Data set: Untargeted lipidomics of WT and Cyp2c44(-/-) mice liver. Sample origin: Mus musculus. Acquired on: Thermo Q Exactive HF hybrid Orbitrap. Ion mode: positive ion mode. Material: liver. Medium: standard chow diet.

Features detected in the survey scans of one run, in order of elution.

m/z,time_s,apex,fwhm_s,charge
498.4152,462,1.5e6,5,-
597.4515,462,1.1e6,4,-
565.5195,462,1.1e6,9,-
832.5858,462,1.1e6,3,-
696.6144,462,1.0e6,38,-
636.4483,463,8.1e6,5,1
202.2163,463,7.1e6,90,-
621.4361,463,5.0e6,6,1
550.4461,463,4.1e6,3,-
654.4945,463,3.8e6,9,1
686.4851,463,1.9e6,9,1
770.5351,463,1.9e6,9,1
489.3122,463,1.2e6,7,-
634.5415,463,1.2e6,62,-
538.3842,463,1.1e6,3,-
882.6835,464,9.9e6,5,1
299.2005,464,2.8e6,17,-
670.4904,464,2.5e6,6,-
1070.7856,464,2.4e6,5,1
590.4785,464,2.4e6,16,-
876.5537,464,1.7e6,5,-
562.4498,464,1.7e6,3,-
882.5303,464,1.6e6,3,-
627.3612,464,1.3e6,7,-
624.5573,464,1.1e6,49,-
537.5236,465,2.7e6,3,-
519.5126,465,2.4e6,4,-
906.5746,465,2.1e6,4,-
668.6183,465,1.7e6,5,-
554.5509,465,1.2e6,4,-
631.4945,465,1.1e6,9,-
604.4573,466,6.7e6,10,1
587.4306,466,6.6e6,10,1
788.5461,466,5.0e6,4,1
888.5766,466,4.9e6,4,1
762.5074,466,4.5e6,5,1
673.5285,466,2.5e6,4,1
564.5348,466,2.2e6,3,-
648.5204,466,2.1e6,11,1
664.4794,466,1.3e6,13,-
